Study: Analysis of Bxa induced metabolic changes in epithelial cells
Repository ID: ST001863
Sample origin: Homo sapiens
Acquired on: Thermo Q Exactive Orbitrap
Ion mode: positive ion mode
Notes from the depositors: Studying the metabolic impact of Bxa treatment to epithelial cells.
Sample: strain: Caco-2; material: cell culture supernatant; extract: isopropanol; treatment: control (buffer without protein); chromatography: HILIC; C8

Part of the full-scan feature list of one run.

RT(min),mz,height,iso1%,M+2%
8.61,146.117,4.2e4,-,-
8.61,434.189,3.2e4,16,12
8.61,511.328,2.3e4,18,-
8.61,161.970,1.1e5,-,-
8.61,306.895,4.0e4,-,-
8.61,238.907,2.9e4,-,-
8.61,231.116,2.5e4,-,-
8.62,140.996,1.1e5,5,44
8.62,163.965,4.4e4,-,-
8.62,118.065,4.2e4,11,-
8.62,188.979,2.1e4,-,-
8.64,140.996,1.2e5,5,40
8.64,347.156,1.0e5,16,-
8.64,141.983,9.4e4,-,-
8.64,104.071,1.5e5,4,-
8.64,369.138,1.8e4,-,-
8.65,132.102,1.5e5,-,-
8.66,144.102,7.4e4,10,-
8.67,226.105,4.6e4,-,-
8.67,205.120,2.2e4,-,-
8.68,168.099,2.5e4,-,-
8.69,128.019,9.6e4,-,-
8.69,74.096,1.1e5,-,-
8.69,86.096,1.0e5,-,-
8.69,83.060,2.4e4,-,-
8.70,296.046,4.2e4,-,-
8.70,272.944,2.2e4,-,-
8.71,153.033,9.5e4,-,-
8.71,262.165,3.9e4,-,-
8.71,330.300,3.2e4,-,-
8.72,237.033,1.9e4,-,-
8.72,215.051,5.1e4,-,-
8.73,257.939,9.1e4,10,33
8.73,148.027,1.7e4,-,-
8.74,301.037,1.9e4,30,32
8.75,250.950,1.6e5,24,28
8.75,314.954,5.6e4,-,-
8.75,288.956,3.0e4,23,-
8.75,384.926,2.8e4,-,-
8.75,210.072,2.2e4,-,-
8.75,226.987,2.1e4,23,-
8.75,268.961,9.7e4,22,26
8.75,169.046,7.5e4,13,-
8.75,286.959,7.1e4,-,-
8.75,364.931,6.5e4,38,40
8.75,410.924,4.5e4,-,-
8.75,382.929,4.3e4,-,-
8.75,268.948,4.2e4,-,-
8.75,423.955,3.6e4,-,-
8.75,316.951,2.8e4,25,-
8.75,311.971,2.7e4,-,-
8.75,400.939,2.6e4,-,-
8.75,412.921,2.3e4,38,-
8.75,424.956,1.9e4,-,-
8.75,86.993,1.8e4,-,-
8.76,82.014,1.4e5,9,10
8.76,73.532,1.2e5,-,-
8.76,82.537,8.1e4,-,-
8.76,355.980,4.9e4,38,43
8.76,332.964,2.7e4,34,40
8.76,142.035,2.6e4,-,-
8.76,200.973,2.4e4,24,26
8.76,496.909,2.4e4,-,-
8.76,411.924,2.1e4,-,-
8.76,124.041,2.1e4,-,-
8.76,71.029,2.1e4,-,-
8.76,218.984,1.9e4,-,-
8.76,425.953,1.9e4,-,-
8.76,296.943,1.8e4,30,38
8.76,123.040,1.9e5,4,15
8.76,100.024,1.3e5,10,-
8.76,291.977,5.7e4,25,26
8.76,287.959,2.6e4,-,-
8.76,315.955,2.4e4,-,-
8.76,383.930,2.4e4,-,-
8.76,182.963,2.1e4,22,26
8.76,245.995,1.9e4,-,-
8.76,533.341,1.8e4,40,-
8.76,216.000,1.8e4,-,-
8.77,323.091,5.6e4,13,-
8.77,309.975,4.2e4,-,-
8.77,239.016,3.9e4,-,-
8.77,382.941,3.0e4,41,-
8.77,268.014,2.0e4,-,-
8.78,82.014,1.1e5,-,-
8.78,318.938,3.6e4,-,-
8.79,158.118,2.7e4,-,-
8.79,166.053,5.8e4,-,-
8.81,162.112,1.6e5,-,-
8.83,74.096,1.0e5,6,-
8.83,104.107,9.9e4,-,-
8.83,248.149,3.8e4,-,-
8.83,148.133,2.9e4,-,-
8.85,125.986,1.4e5,-,-
8.85,141.066,1.1e5,-,-
8.87,130.050,7.7e4,-,-
8.87,143.997,7.4e4,-,-
8.89,107.070,2.1e4,-,-
8.89,152.947,5.7e4,-,-
8.89,380.908,2.0e4,-,-
8.90,334.915,2.4e4,-,-
8.91,353.947,2.2e4,-,-
8.92,266.928,8.7e4,13,13
8.92,216.951,6.1e4,13,-
8.92,198.940,1.9e4,-,-
8.92,302.135,2.9e4,13,-
8.93,257.977,5.0e4,13,15
8.93,81.520,4.5e4,-,-
8.94,369.925,3.2e4,-,-
8.94,346.909,2.4e4,-,-
8.95,152.947,9.5e4,-,-
8.95,328.898,2.8e4,-,-
8.95,112.978,1.7e4,-,-
8.96,458.856,2.3e4,-,-
8.96,555.354,1.9e4,-,-
8.97,81.520,7.1e4,-,-
8.97,396.886,3.6e4,15,-
8.98,138.055,1.8e5,-,-
8.98,70.013,3.5e4,-,-
8.98,145.000,1.7e4,-,-
8.98,185.023,1.8e4,-,-
8.98,250.988,1.7e4,-,-
8.99,97.991,3.7e4,-,-
8.99,152.947,1.1e5,-,-
8.99,298.042,2.6e4,-,-
8.99,273.917,2.0e4,-,-
9.00,344.876,7.2e4,-,-
9.00,90.526,2.6e4,-,-
9.00,259.937,2.0e4,-,-
9.00,74.096,8.5e4,-,-
9.00,129.979,5.5e4,-,-
9.00,412.863,4.7e4,-,-
9.00,362.886,3.3e4,-,-
9.00,102.970,3.3e4,-,-
9.01,282.905,1.9e5,-,-
9.01,296.046,4.8e4,-,-
9.01,273.955,2.4e4,-,-
9.01,168.016,2.4e4,-,-
9.02,385.902,3.8e4,-,-
9.02,152.947,1.1e5,-,-
9.02,245.150,8.1e4,11,-
9.02,140.068,7.3e4,-,-
9.03,474.834,3.2e4,-,-
9.03,480.851,2.1e4,-,-
9.03,189.135,3.6e4,-,-
9.07,156.042,1.2e5,-,-
9.07,151.035,1.2e5,-,-
9.07,141.071,1.9e4,-,-
9.08,202.039,6.1e4,-,-
9.08,235.165,2.0e5,10,-
9.08,74.096,4.4e4,-,-
9.09,156.042,1.3e5,6,-
9.09,119.083,6.0e4,-,-
9.10,132.102,9.2e4,-,-
9.10,309.138,6.2e4,16,-
9.11,139.098,2.9e4,-,-
9.11,286.140,2.3e4,-,-
9.12,196.170,1.8e5,-,-
9.13,132.102,1.1e5,-,-
9.14,362.886,1.8e4,-,-
9.14,170.958,1.7e4,-,-
9.15,220.935,5.1e4,-,-
9.15,130.159,1.8e4,-,-
9.16,265.177,1.2e5,13,-
9.16,296.046,7.1e4,-,-
9.16,350.893,5.0e4,-,-
9.16,152.071,4.3e4,-,-
9.17,152.947,7.9e4,-,-
9.18,255.047,2.8e4,-,-
9.19,185.115,1.8e4,-,-
9.19,288.922,3.4e4,-,-
9.20,418.880,2.2e4,-,-
9.20,203.085,1.8e4,-,-
9.20,124.087,1.8e4,-,-
9.21,132.102,1.6e5,-,-
9.22,171.085,3.2e4,-,-
9.22,163.133,1.3e5,10,-
9.22,152.947,7.2e4,-,-
9.22,391.285,3.1e4,-,-
9.22,284.995,1.8e4,-,-
9.23,86.096,6.6e4,-,-
9.23,144.982,6.2e4,-,-
9.23,194.154,3.4e4,16,-
9.23,430.918,2.2e4,-,-
9.23,158.027,1.1e5,-,-
9.23,278.978,5.8e4,7,13
9.23,320.005,4.1e4,-,-
9.23,296.989,2.8e4,-,-
9.23,250.988,1.8e4,-,-
9.24,74.096,9.9e4,5,-
9.24,300.960,2.2e4,-,-
9.24,263.013,6.0e4,-,-
9.24,250.178,2.5e4,-,-
9.24,309.138,2.5e4,-,-
9.27,367.183,1.3e5,11,-
9.27,156.077,6.8e4,-,-
9.27,158.092,2.9e4,-,-
9.27,264.144,2.9e4,-,-
9.28,343.024,3.8e4,11,-
9.29,130.097,9.3e4,-,-
